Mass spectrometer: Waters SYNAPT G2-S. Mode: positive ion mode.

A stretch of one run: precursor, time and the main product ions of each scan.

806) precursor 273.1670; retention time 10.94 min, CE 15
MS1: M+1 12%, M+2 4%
131.0760 (42), 131.0829 (11), 136.0618 (8), 151.1240 (8), 157.0865 (8), 160.0749 (10), 203.1279 (15), 209.1081 (14), 224.9168 (10), 230.1253 (13), 230.1378 (9), 258.0490 (22), 273.1659 (100)

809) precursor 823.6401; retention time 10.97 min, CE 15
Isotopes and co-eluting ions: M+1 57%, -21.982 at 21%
149.1317 (1), 240.8176 (1), 247.1277 (2), 247.1352 (1), 396.0719 (1), 472.3004 (1), 525.3813 (1), 541.3851 (5), 542.3856 (1), 565.8310 (1), 567.4050 (4), 568.4035 (1), 569.4105 (2), 577.5230 (1), 578.6339 (1), 625.5103 (1), 676.6339 (1), 696.4849 (1), 738.4602 (1), 755.5629 (1), 821.6928 (1), 823.6385 (100)

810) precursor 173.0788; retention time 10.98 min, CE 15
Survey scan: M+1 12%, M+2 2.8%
103.0534 (46), 117.0435 (60), 118.0649 (39), 130.0648 (23), 130.0692 (86), 131.0735 (42), 132.0791 (100), 132.0835 (55), 144.0823 (89), 145.0884 (78), 148.1067 (39), 150.1048 (39), 159.0906 (73), 159.1003 (44), 161.0927 (42)

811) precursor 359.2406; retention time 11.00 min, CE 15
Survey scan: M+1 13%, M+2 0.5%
119.0860 (6), 147.0562 (4), 184.8878 (4), 217.0774 (4), 241.1859 (5), 269.3081 (4), 278.1457 (4), 293.1516 (6), 296.9190 (4), 302.1391 (4), 303.1204 (4), 315.2015 (5), 319.1734 (3), 320.1559 (5), 324.9873 (6), 326.9630 (32), 326.9726 (12), 326.9855 (7), 327.9697 (16), 328.9675 (5), 342.0178 (16), 359.2406 (100)

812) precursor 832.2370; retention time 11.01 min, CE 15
221.0850 (29), 222.0847 (14), 222.0898 (15), 239.0916 (11), 267.0000 (21), 281.0517 (68), 283.0457 (14), 284.0463 (18), 326.9664 (9), 341.0158 (15), 343.0228 (13), 355.0676 (100), 355.0756 (21), 356.0675 (40), 357.0692 (14), 415.0360 (15), 429.0894 (26), 503.1023 (12), 554.3598 (10), 729.0859 (11), 815.5469 (10), 832.2275 (13)

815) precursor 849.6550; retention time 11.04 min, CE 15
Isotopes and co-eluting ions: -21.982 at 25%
149.1346 (1), 245.2279 (1), 247.1299 (7), 348.8654 (2), 517.3903 (2), 521.5848 (1), 533.6858 (1), 567.3891 (6), 567.4026 (9), 568.4048 (5), 569.4008 (2), 569.4152 (2), 595.4233 (2), 595.4371 (2), 603.5332 (6), 605.5419 (3), 605.5570 (1), 644.1624 (1), 685.6169 (1), 764.8852 (1), 766.4073 (1), 849.6545 (100)

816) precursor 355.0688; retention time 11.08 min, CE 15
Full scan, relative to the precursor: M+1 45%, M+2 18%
103.0771 (16), 179.9630 (10), 184.0853 (12), 201.1390 (13), 240.9432 (6), 252.0095 (7), 252.9594 (6), 266.9995 (100), 267.9986 (7), 268.9955 (8), 281.0450 (10), 292.0673 (15), 296.9182 (10), 316.2632 (7), 324.9836 (35), 325.1670 (11), 325.9878 (17), 326.1057 (11), 326.9652 (12), 326.9713 (27), 326.9964 (10)

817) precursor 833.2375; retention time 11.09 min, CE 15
137.1345 (10), 147.0650 (14), 207.0362 (9), 221.0826 (16), 222.0844 (24), 223.0818 (10), 224.0839 (11), 239.0946 (18), 266.9996 (45), 281.0495 (74), 326.9668 (30), 341.0182 (16), 355.0684 (100), 356.0681 (27), 356.0775 (19), 400.9796 (19), 415.0403 (14), 468.5659 (10), 534.4234 (11), 549.4891 (13), 591.4916 (10), 736.4460 (9)

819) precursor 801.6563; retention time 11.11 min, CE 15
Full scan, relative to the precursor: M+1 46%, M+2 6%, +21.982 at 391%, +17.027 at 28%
207.1351 (16), 263.1617 (15), 365.7585 (14), 371.6783 (16), 389.2095 (21), 407.9768 (14), 415.7303 (14), 457.1651 (12), 519.4081 (19), 537.7204 (14), 545.4172 (83), 546.4092 (13), 546.4302 (36), 547.4292 (14), 550.4004 (13), 577.5165 (37), 587.4202 (15), 592.1498 (15), 628.3164 (18), 708.9269 (17), 757.8143 (13), 801.6514 (100)

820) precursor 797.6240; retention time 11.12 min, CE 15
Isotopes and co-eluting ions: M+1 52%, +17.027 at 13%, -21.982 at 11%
313.2694 (2), 377.9872 (2), 464.2725 (2), 501.3559 (2), 505.4707 (3), 515.3658 (3), 528.4312 (2), 537.5545 (2), 541.3891 (5), 542.3858 (3), 543.4013 (2), 545.4511 (2), 551.5027 (3), 575.5934 (2), 619.7892 (3), 625.5081 (2), 712.6537 (2), 735.5171 (3), 759.5520 (2), 774.3471 (3), 781.4359 (2), 797.6251 (100)

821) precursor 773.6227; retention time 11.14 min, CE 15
179.1789 (4), 195.0994 (5), 278.1806 (6), 293.2042 (6), 383.3335 (5), 393.3407 (7), 401.2944 (5), 456.8649 (7), 464.3149 (6), 467.3792 (7), 467.3979 (5), 520.1520 (7), 520.4030 (6), 526.2858 (4), 546.3644 (8), 575.1270 (13), 580.5381 (4), 690.5909 (8), 734.6337 (5), 767.7240 (5), 771.6041 (5), 773.6257 (100)

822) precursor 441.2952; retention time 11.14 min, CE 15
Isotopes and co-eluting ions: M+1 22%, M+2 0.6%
173.0902 (34), 189.0727 (21), 215.1796 (17), 221.0235 (20), 250.2464 (59), 262.1496 (17), 281.0487 (21), 297.1065 (21), 314.9412 (19), 326.2522 (24), 341.0247 (17), 344.1745 (17), 357.9242 (19), 384.9536 (55), 385.9504 (54), 386.9524 (19), 387.9341 (17), 400.9804 (100), 400.9902 (23), 401.9818 (53), 402.9731 (22), 441.2939 (90)

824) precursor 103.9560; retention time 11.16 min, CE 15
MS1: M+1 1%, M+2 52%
100.3787 (42), 100.6942 (100)

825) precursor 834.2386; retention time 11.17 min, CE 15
149.0634 (28), 207.0341 (37), 221.0826 (63), 225.0382 (28), 267.0023 (100), 267.9989 (39), 281.0518 (75), 282.0461 (86), 326.9686 (41), 342.0166 (35), 355.0679 (70), 357.0721 (29), 438.7020 (34), 479.7972 (56), 496.4417 (41), 514.1238 (66), 534.4191 (29), 542.8970 (34), 579.3409 (30), 583.4327 (29), 589.4780 (39), 700.4759 (29)

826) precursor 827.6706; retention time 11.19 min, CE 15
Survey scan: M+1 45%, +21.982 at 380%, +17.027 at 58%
113.0574 (8), 293.2034 (19), 462.3940 (8), 489.8014 (8), 496.4537 (8), 542.3574 (8), 545.4159 (53), 545.4315 (15), 546.4115 (27), 551.5082 (11), 552.4911 (10), 557.4174 (11), 566.3036 (9), 603.5412 (27), 655.5622 (9), 687.5504 (10), 690.5759 (8), 692.4257 (10), 711.5283 (10), 812.6620 (9), 825.6467 (9), 827.6694 (100)

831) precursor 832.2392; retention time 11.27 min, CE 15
136.1203 (11), 147.0651 (16), 199.0330 (9), 221.0871 (42), 223.0846 (10), 266.9983 (34), 269.0044 (9), 269.9786 (9), 281.0469 (33), 281.0534 (30), 326.9819 (8), 341.0199 (9), 343.0177 (10), 355.0613 (33), 355.0696 (100), 356.0707 (30), 492.3413 (11), 505.3775 (10), 536.4088 (12), 660.4702 (10), 678.3643 (11), 832.2395 (11)

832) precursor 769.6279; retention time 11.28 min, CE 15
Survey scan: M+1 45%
150.8961 (3), 193.0963 (5), 242.8519 (5), 264.2708 (3), 314.2755 (5), 370.1245 (4), 414.4851 (5), 465.3946 (6), 467.3713 (7), 484.3701 (4), 487.3643 (6), 496.3997 (6), 502.1588 (4), 523.4639 (4), 579.5447 (5), 591.5002 (4), 602.3865 (5), 605.5333 (4), 605.5569 (6), 615.2545 (4), 667.7413 (4), 769.6267 (100)

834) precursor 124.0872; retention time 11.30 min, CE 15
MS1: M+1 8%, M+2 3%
100.0210 (31), 103.8709 (67), 103.9276 (100), 107.0613 (61), 111.8830 (33), 116.9471 (28), 124.0888 (57)

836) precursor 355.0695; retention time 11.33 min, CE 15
135.0575 (21), 202.8621 (20), 237.1382 (21), 250.9665 (73), 251.9628 (26), 252.9613 (34), 266.0861 (21), 266.1648 (14), 266.9978 (85), 300.1747 (16), 311.0676 (12), 312.2168 (27), 313.0650 (21), 324.9843 (100), 325.9818 (13), 325.9887 (35), 326.9650 (51), 327.0044 (19), 327.9971 (14), 341.0161 (13), 345.0061 (12), 355.0695 (20)

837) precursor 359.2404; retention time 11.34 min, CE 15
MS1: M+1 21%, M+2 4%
109.1056 (7), 149.0993 (8), 189.0914 (7), 231.1366 (8), 264.1249 (10), 278.9015 (6), 296.9196 (14), 303.1228 (17), 308.1943 (11), 314.2063 (7), 317.1330 (7), 318.1339 (8), 325.9856 (11), 326.9614 (42), 327.9679 (14), 328.8770 (7), 341.0134 (14), 341.1293 (7), 342.0154 (7), 343.0086 (8), 343.0248 (8), 359.2414 (100)

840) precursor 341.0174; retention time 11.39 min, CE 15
160.0912 (74), 173.0782 (81), 197.0932 (68), 225.9077 (90), 229.0993 (65), 237.0208 (58), 244.2025 (65), 296.9193 (100), 301.0708 (45), 322.1368 (61), 326.9647 (48)

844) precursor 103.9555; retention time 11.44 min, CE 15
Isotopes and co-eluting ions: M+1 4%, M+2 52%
100.1347 (100), 100.5068 (64), 100.8488 (54), 101.0627 (54)

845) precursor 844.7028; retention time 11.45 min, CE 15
123.1144 (9), 171.1168 (10), 200.9780 (7), 341.3721 (8), 519.4039 (9), 520.2974 (6), 545.4171 (100), 546.4241 (20), 547.4294 (16), 574.4933 (9), 587.4705 (12), 589.4793 (22), 589.4892 (14), 590.4880 (9), 603.5210 (7), 603.5363 (10), 604.5383 (7), 605.0460 (7), 669.0123 (7), 810.6555 (7), 830.6911 (10), 844.7018 (45)

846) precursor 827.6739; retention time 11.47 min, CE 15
189.1278 (9), 480.1324 (8), 501.2972 (6), 509.4537 (10), 515.3770 (7), 545.4207 (36), 546.4235 (11), 554.4769 (6), 571.4116 (6), 574.4430 (7), 574.4927 (6), 583.9005 (10), 587.4710 (6), 601.5164 (6), 604.5461 (12), 697.1383 (9), 745.5377 (9), 759.6417 (8), 772.6821 (10), 825.6539 (10), 827.6640 (100), 827.6768 (34)

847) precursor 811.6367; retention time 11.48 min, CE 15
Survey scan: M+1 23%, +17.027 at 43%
205.1577 (7), 235.0928 (10), 238.1146 (10), 291.1894 (12), 297.7959 (13), 414.7612 (8), 446.2809 (8), 474.1315 (7), 522.4597 (16), 523.4687 (14), 535.4675 (9), 537.4366 (8), 537.4763 (18), 540.4302 (11), 555.4086 (11), 561.4873 (8), 658.8846 (9), 744.6117 (18), 771.2310 (12), 780.3455 (8), 792.2432 (10), 811.6333 (100)

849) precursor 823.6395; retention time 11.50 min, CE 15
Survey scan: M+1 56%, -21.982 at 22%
109.1015 (1), 215.9466 (1), 247.1303 (4), 265.9120 (1), 422.7167 (1), 519.4020 (1), 537.4835 (1), 541.3862 (7), 542.3954 (3), 567.3972 (8), 567.4141 (1), 568.4029 (4), 577.5090 (1), 599.4985 (1), 601.5165 (1), 617.7980 (1), 658.3096 (1), 700.9102 (1), 749.8824 (1), 757.6307 (2), 782.3528 (1), 823.6391 (100)

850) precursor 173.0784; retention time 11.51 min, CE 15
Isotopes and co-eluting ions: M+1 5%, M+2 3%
115.0537 (46), 123.0874 (59), 132.0648 (36), 132.0837 (46), 133.0588 (41), 134.0967 (100), 143.0738 (54), 144.0802 (38), 145.0423 (36), 145.0903 (100), 157.0613 (67), 157.0870 (38), 159.0094 (64), 171.0015 (44)

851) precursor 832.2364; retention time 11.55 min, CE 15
147.0646 (18), 149.0453 (17), 207.0323 (14), 221.0792 (24), 221.0852 (71), 222.0866 (10), 266.9982 (37), 281.0506 (62), 282.0434 (13), 282.0541 (14), 283.0480 (11), 311.2898 (13), 341.0167 (40), 343.0171 (10), 355.0673 (100), 355.0770 (18), 356.0681 (24), 357.0681 (28), 429.0961 (14), 503.1046 (14), 504.1046 (17), 832.2318 (20)

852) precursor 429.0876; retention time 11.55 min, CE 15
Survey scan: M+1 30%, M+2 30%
109.0757 (51), 147.0620 (40), 147.0674 (66), 148.0671 (29), 149.0447 (27), 151.1221 (57), 167.0595 (29), 208.0310 (30), 240.9982 (81), 243.1348 (29), 305.1562 (33), 311.2907 (30), 326.9655 (81), 341.0155 (79), 342.0123 (100), 343.0079 (32), 343.0160 (29), 384.9483 (39), 400.9776 (30), 403.9635 (30), 414.4253 (43), 415.0442 (44)

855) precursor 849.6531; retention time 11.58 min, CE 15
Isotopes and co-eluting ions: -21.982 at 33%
117.0721 (2), 170.0497 (2), 182.1857 (2), 247.1314 (3), 261.2216 (3), 274.1603 (4), 385.0161 (3), 539.4270 (3), 541.3830 (3), 549.4129 (3), 565.9398 (3), 567.3928 (5), 567.4067 (12), 568.4019 (3), 568.4168 (3), 569.4130 (3), 595.4261 (3), 603.5300 (4), 625.8328 (3), 660.9536 (2), 849.6449 (53), 849.6591 (100)

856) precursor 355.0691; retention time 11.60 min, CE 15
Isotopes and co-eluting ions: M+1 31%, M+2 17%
108.0453 (21), 148.0832 (24), 222.9374 (20), 223.9363 (18), 229.1457 (22), 249.9946 (19), 250.9670 (66), 251.9705 (38), 266.9955 (100), 267.0068 (37), 267.9969 (42), 268.0037 (88), 268.9673 (27), 268.9891 (68), 295.9388 (31), 297.2602 (25), 312.3344 (52), 314.9297 (37), 324.9851 (94), 326.9660 (46), 326.9972 (22), 350.9493 (36)

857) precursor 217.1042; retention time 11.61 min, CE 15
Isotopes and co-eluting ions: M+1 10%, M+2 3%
107.0585 (68), 116.0569 (41), 117.0739 (55), 134.0746 (57), 146.0598 (34), 148.0864 (59), 148.0970 (48), 149.8924 (57), 160.0874 (36), 161.0914 (68), 167.0093 (39), 175.0974 (52), 178.0631 (45), 179.9895 (100), 187.1221 (75), 187.1326 (36), 188.0978 (84), 191.1255 (45), 194.9911 (48), 200.1163 (32), 201.1085 (41)

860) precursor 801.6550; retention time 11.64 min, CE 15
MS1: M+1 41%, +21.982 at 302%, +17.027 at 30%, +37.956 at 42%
171.1182 (12), 207.1381 (9), 265.1773 (8), 505.3967 (7), 519.4041 (25), 520.4036 (6), 523.4790 (6), 545.4194 (53), 546.4156 (13), 547.4262 (10), 551.3032 (7), 577.5197 (9), 578.3395 (11), 578.5332 (12), 615.8470 (9), 627.8079 (9), 704.7572 (9), 709.1864 (7), 727.6667 (8), 734.5225 (7), 739.7999 (8), 801.6564 (100)

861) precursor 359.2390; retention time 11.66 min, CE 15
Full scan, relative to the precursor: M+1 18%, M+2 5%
122.0877 (3), 132.1013 (3), 135.1030 (4), 143.0873 (4), 195.1040 (7), 227.8962 (7), 232.1728 (5), 244.2068 (6), 259.1038 (4), 268.3042 (4), 276.9398 (3), 296.9225 (3), 313.1983 (4), 326.9613 (14), 326.9683 (28), 326.9857 (17), 326.9918 (5), 327.9576 (4), 327.9702 (4), 328.9658 (11), 328.9806 (8), 359.2400 (100)

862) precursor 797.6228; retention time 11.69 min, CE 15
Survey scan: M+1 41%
117.0670 (3), 135.1157 (3), 143.1638 (2), 405.0149 (6), 424.7364 (3), 444.3940 (3), 498.5217 (10), 515.3663 (4), 515.3762 (4), 516.3679 (3), 517.3963 (3), 519.4068 (7), 523.4418 (3), 541.3840 (8), 545.4119 (13), 577.5153 (5), 578.5336 (4), 607.5837 (3), 649.6050 (4), 650.6225 (4), 731.6148 (4), 797.6234 (100)

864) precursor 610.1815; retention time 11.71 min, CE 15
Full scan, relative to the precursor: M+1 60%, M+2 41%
147.0652 (14), 221.0846 (47), 222.0840 (7), 226.8086 (5), 265.0203 (5), 266.9973 (65), 267.9993 (16), 268.9966 (5), 269.9943 (6), 281.0464 (14), 281.0521 (41), 282.0516 (13), 283.0434 (6), 285.0089 (10), 327.9685 (6), 355.0690 (100), 356.0705 (30), 357.0671 (23), 400.9830 (12), 401.9853 (9), 415.0336 (9), 610.1797 (19)

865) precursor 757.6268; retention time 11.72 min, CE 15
147.0640 (14), 221.0862 (15), 225.0415 (8), 241.1990 (8), 267.0048 (12), 281.0508 (72), 282.0434 (14), 282.0514 (11), 283.0605 (7), 326.9629 (7), 341.0169 (32), 341.3100 (7), 342.0132 (11), 355.0712 (17), 415.0315 (10), 429.0900 (21), 430.0894 (7), 503.3663 (8), 506.1029 (7), 517.2761 (7), 608.9549 (9), 757.6271 (100)

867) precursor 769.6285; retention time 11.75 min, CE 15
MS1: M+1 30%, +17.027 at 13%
334.1928 (7), 337.1278 (9), 463.3723 (7), 465.3957 (7), 468.3796 (12), 481.3971 (7), 489.3561 (9), 490.3312 (11), 496.4036 (23), 513.3526 (6), 515.4148 (12), 516.3685 (7), 531.7823 (8), 551.5032 (10), 626.5121 (8), 649.1224 (9), 655.5269 (8), 721.8477 (7), 739.2877 (6), 752.6114 (8), 769.6184 (80), 769.6339 (100)

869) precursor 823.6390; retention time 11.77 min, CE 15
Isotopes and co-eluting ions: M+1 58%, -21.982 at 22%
111.0823 (1), 201.2097 (1), 247.1311 (6), 504.3173 (1), 520.1689 (2), 533.2599 (1), 541.3860 (2), 542.3879 (3), 567.4058 (3), 568.4042 (2), 577.5264 (2), 628.4725 (1), 683.2303 (1), 688.6571 (1), 694.3408 (2), 702.1195 (2), 714.1556 (3), 714.2568 (3), 714.8416 (2), 714.9355 (1), 776.1313 (1), 823.6390 (100)

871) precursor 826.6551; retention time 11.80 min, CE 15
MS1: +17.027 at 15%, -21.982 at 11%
137.1370 (15), 147.1153 (8), 243.1755 (6), 320.2281 (8), 339.2876 (9), 341.2973 (9), 509.4493 (5), 525.4308 (7), 543.2944 (7), 545.4153 (17), 546.4189 (18), 547.4384 (8), 569.4092 (10), 573.4398 (7), 603.5388 (11), 612.0599 (5), 643.4781 (7), 701.0471 (7), 759.6518 (6), 786.4871 (6), 790.4473 (5), 826.6591 (100)

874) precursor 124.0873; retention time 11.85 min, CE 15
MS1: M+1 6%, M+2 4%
124.0879 (100)

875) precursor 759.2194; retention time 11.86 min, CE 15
147.0650 (12), 195.0993 (20), 207.0309 (15), 268.0001 (14), 279.1527 (12), 281.0512 (100), 282.0470 (22), 282.0550 (14), 283.0482 (31), 326.9662 (27), 341.0112 (24), 342.0194 (30), 343.0149 (11), 355.0758 (19), 489.3526 (12), 503.1119 (14), 544.4399 (14), 573.4810 (14), 690.1349 (11), 741.8718 (11), 757.6144 (16), 757.6329 (38)

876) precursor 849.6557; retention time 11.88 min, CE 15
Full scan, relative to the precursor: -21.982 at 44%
121.1092 (2), 247.1298 (7), 369.2829 (3), 538.4965 (2), 545.4125 (3), 547.3975 (4), 567.3987 (23), 568.4035 (6), 569.4081 (3), 569.4210 (4), 577.4799 (3), 577.5188 (5), 595.4207 (3), 600.6784 (3), 603.5294 (3), 605.2690 (2), 605.5461 (6), 625.5269 (7), 781.7912 (3), 812.2264 (2), 849.6453 (81), 849.6633 (100)

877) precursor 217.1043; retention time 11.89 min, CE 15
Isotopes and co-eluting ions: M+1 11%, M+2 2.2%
106.0727 (57), 108.0695 (29), 111.0451 (26), 131.0860 (28), 134.0705 (51), 137.0747 (50), 142.0632 (48), 161.1333 (55), 172.0978 (48), 174.0996 (28), 174.1284 (24), 176.1196 (67), 178.1354 (40), 179.1146 (34), 187.1163 (31), 187.1331 (29), 190.0891 (24), 190.1600 (38), 191.0954 (43), 208.1361 (39), 217.1028 (100)

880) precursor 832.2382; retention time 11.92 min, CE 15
147.0669 (10), 207.0339 (22), 221.0828 (39), 266.9994 (34), 281.0472 (26), 281.0521 (49), 282.0498 (29), 283.0488 (12), 341.0195 (22), 342.0144 (14), 355.0688 (100), 356.0686 (31), 357.0649 (12), 357.0760 (12), 358.0652 (8), 415.0358 (24), 416.0365 (14), 417.0337 (14), 561.4476 (8), 577.4344 (9), 699.9246 (10), 832.2374 (13)

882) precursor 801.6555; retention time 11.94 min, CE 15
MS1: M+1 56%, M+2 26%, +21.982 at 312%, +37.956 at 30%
109.1034 (9), 121.1010 (8), 171.1186 (8), 207.1363 (8), 239.0897 (9), 435.2979 (9), 444.3782 (8), 519.4023 (54), 520.3754 (8), 520.4022 (13), 520.8943 (8), 535.5264 (8), 545.4220 (70), 546.4217 (32), 563.0856 (10), 565.5670 (14), 577.5142 (29), 578.5099 (8), 578.5231 (12), 580.5511 (10), 799.6382 (8), 801.6521 (100)

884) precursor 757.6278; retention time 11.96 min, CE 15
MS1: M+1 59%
147.0650 (4), 148.0664 (3), 207.0304 (4), 223.0790 (4), 281.0526 (21), 311.9874 (3), 326.9628 (4), 341.0183 (6), 342.0182 (6), 357.0003 (4), 357.9309 (3), 425.3624 (3), 429.0855 (4), 461.3265 (3), 503.1057 (4), 503.3723 (6), 504.1113 (5), 521.4460 (4), 521.4601 (6), 591.8193 (6), 599.5246 (4), 757.6301 (100)

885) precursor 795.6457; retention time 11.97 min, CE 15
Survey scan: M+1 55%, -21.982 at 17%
109.1029 (7), 152.8196 (6), 220.2641 (5), 412.3214 (5), 477.2633 (4), 513.3873 (5), 521.4185 (5), 521.4295 (7), 523.4053 (5), 541.3839 (9), 549.4515 (4), 549.4837 (5), 551.4706 (9), 566.6137 (5), 569.4519 (14), 577.5118 (8), 598.6766 (5), 673.4460 (5), 695.4916 (4), 780.7190 (6), 795.6421 (100), 795.6563 (74)

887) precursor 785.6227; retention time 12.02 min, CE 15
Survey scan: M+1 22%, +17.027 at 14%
149.0474 (4), 205.9117 (4), 265.2592 (4), 311.2905 (5), 487.2219 (5), 497.3514 (4), 503.3723 (8), 507.4007 (4), 529.3807 (5), 561.4243 (6), 564.5005 (4), 588.4143 (9), 627.5285 (5), 633.4385 (4), 636.6055 (4), 703.6038 (5), 727.6454 (4), 745.6423 (4), 750.8525 (6), 766.9667 (7), 771.7984 (6), 785.6258 (100)

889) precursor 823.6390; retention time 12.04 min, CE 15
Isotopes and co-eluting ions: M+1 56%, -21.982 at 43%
118.1282 (2), 212.2233 (2), 247.1297 (3), 304.2417 (1), 381.2341 (1), 518.6696 (1), 541.3861 (8), 542.3950 (1), 545.4196 (2), 551.4651 (3), 551.4773 (2), 567.3986 (11), 568.4054 (2), 569.4034 (2), 569.4181 (1), 577.5119 (4), 586.5727 (2), 599.5000 (1), 757.6227 (3), 766.3743 (2), 768.0773 (2), 823.6399 (100)

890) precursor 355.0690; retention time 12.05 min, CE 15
178.9617 (30), 179.0724 (24), 208.0330 (23), 219.7550 (22), 222.9340 (26), 241.9536 (34), 250.9668 (76), 255.1194 (20), 255.9247 (24), 266.9987 (43), 267.9933 (28), 268.0014 (100), 268.9812 (45), 296.9194 (45), 312.9470 (27), 324.9871 (82), 326.0502 (24), 327.7784 (40), 339.0385 (32), 341.0161 (21), 341.0220 (31), 355.0688 (30)

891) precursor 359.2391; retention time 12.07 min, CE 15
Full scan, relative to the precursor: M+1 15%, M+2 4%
219.2289 (9), 232.1954 (6), 243.1789 (6), 296.9158 (6), 303.2458 (6), 322.2966 (7), 324.9878 (15), 326.9629 (28), 326.9861 (4), 327.9618 (10), 328.0183 (4), 328.9642 (8), 328.9797 (6), 341.0123 (14), 341.0197 (9), 342.0205 (14), 343.0139 (6), 343.9800 (10), 344.9694 (7), 345.9892 (6), 359.2376 (100), 359.2437 (46)

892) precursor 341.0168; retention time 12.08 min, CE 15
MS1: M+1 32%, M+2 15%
122.0969 (23), 172.1112 (23), 184.0852 (21), 184.8896 (22), 197.0971 (20), 202.1117 (36), 210.1106 (36), 249.1349 (19), 298.9150 (36), 299.1154 (30), 301.0765 (100), 326.9619 (27), 328.9675 (37), 341.0218 (23)

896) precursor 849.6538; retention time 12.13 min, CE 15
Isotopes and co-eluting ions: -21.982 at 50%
209.1863 (2), 247.1279 (4), 247.1359 (5), 251.2393 (2), 283.2617 (3), 489.1100 (2), 521.6097 (5), 541.3804 (3), 545.4200 (2), 567.3875 (3), 567.4026 (7), 568.4050 (5), 569.4063 (4), 569.4184 (6), 577.4772 (5), 592.5027 (4), 606.1217 (2), 627.5248 (3), 756.9764 (2), 795.0934 (6), 830.7057 (2), 849.6521 (100)

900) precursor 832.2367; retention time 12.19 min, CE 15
147.0650 (24), 149.0432 (9), 149.0476 (7), 207.0343 (9), 221.0847 (38), 222.0906 (10), 266.9960 (28), 281.0492 (57), 282.0472 (10), 282.0552 (8), 330.0717 (7), 341.0115 (11), 341.0197 (25), 355.0686 (100), 356.0685 (33), 356.0797 (8), 400.9785 (8), 415.0295 (15), 429.0861 (11), 533.4167 (8), 631.5605 (8), 832.2328 (24)

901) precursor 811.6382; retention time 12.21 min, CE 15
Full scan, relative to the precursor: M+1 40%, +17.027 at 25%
127.0775 (3), 195.1314 (4), 281.0935 (3), 415.4246 (3), 465.1203 (2), 527.3657 (3), 537.4832 (3), 555.4049 (8), 571.4847 (3), 588.9254 (4), 592.8031 (4), 623.0745 (3), 635.5263 (4), 653.5450 (3), 675.5654 (3), 684.6024 (3), 722.6898 (3), 743.5953 (3), 750.6426 (5), 801.0285 (4), 805.5555 (4), 811.6401 (100)

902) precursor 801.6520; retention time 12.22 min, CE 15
147.0690 (7), 223.1257 (8), 233.1756 (8), 243.2107 (8), 279.2485 (8), 281.1723 (6), 340.0659 (7), 505.3866 (6), 513.3525 (10), 519.3917 (7), 529.4241 (7), 545.4088 (18), 545.4284 (29), 546.4253 (27), 547.4288 (17), 568.9631 (8), 573.4667 (9), 577.5118 (7), 617.3420 (7), 645.5424 (7), 799.7322 (9), 801.6531 (100)

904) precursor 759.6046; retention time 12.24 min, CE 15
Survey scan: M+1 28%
110.0046 (19), 147.0647 (4), 268.2442 (4), 339.7451 (4), 382.1244 (4), 401.6939 (4), 477.1823 (4), 489.3550 (3), 503.0968 (5), 503.3678 (4), 504.3718 (3), 509.1324 (4), 543.0870 (3), 556.8002 (4), 610.6013 (3), 611.8494 (4), 646.4231 (5), 681.6353 (4), 714.5815 (5), 727.1360 (4), 755.9008 (3), 759.6082 (100)

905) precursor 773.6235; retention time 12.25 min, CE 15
113.0971 (7), 135.1151 (10), 225.0448 (6), 281.0520 (6), 340.2809 (8), 355.1495 (7), 428.2734 (7), 430.2724 (8), 477.3587 (7), 489.3521 (11), 498.7611 (8), 519.3981 (10), 519.4078 (12), 520.5067 (8), 524.3409 (9), 545.4819 (10), 585.0967 (14), 586.4033 (8), 680.1494 (6), 720.9570 (9), 773.6156 (100), 773.6268 (43)

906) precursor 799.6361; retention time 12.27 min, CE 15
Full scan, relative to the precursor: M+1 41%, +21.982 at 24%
135.1195 (6), 176.0761 (4), 177.1249 (6), 227.1260 (3), 313.2790 (3), 336.0388 (6), 430.2905 (4), 481.4239 (4), 490.0480 (4), 519.3971 (5), 536.4794 (3), 545.4199 (21), 546.4226 (10), 577.5143 (10), 595.2187 (8), 603.5203 (4), 606.5542 (3), 671.5851 (3), 699.4819 (3), 732.9290 (3), 733.5560 (4), 799.6412 (100)

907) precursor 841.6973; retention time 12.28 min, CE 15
121.1011 (29), 135.1200 (60), 173.2139 (31), 449.2407 (24), 506.8490 (23), 545.4260 (63), 545.4567 (58), 546.4548 (22), 547.4301 (30), 547.4688 (33), 549.4809 (35), 571.4040 (20), 571.4769 (33), 587.4650 (27), 601.4727 (23), 603.5335 (20), 612.7523 (22), 624.8065 (37), 776.5565 (23), 786.5338 (39), 825.7079 (32), 841.7032 (100)

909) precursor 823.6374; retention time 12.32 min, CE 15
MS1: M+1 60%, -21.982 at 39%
161.1318 (2), 165.1678 (1), 173.1348 (1), 191.0286 (1), 231.2077 (2), 247.1272 (2), 255.2502 (2), 509.4449 (2), 517.7090 (1), 541.3878 (4), 543.3972 (2), 544.3981 (1), 545.4100 (2), 551.4958 (1), 567.3864 (1), 567.4006 (6), 568.4026 (1), 569.4207 (1), 577.5187 (5), 660.0389 (1), 757.6393 (2), 823.6392 (100)

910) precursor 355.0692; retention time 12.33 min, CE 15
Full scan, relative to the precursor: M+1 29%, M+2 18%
103.0741 (19), 107.0720 (23), 132.1063 (21), 179.9631 (19), 213.0696 (26), 223.9349 (24), 229.1178 (16), 238.9679 (28), 250.9700 (20), 252.9626 (15), 255.1385 (16), 267.0027 (16), 268.0000 (30), 270.1241 (16), 296.9233 (18), 324.9868 (100), 325.9780 (18), 325.9867 (30), 326.9637 (39), 326.9850 (16), 355.0648 (25), 355.0727 (35)
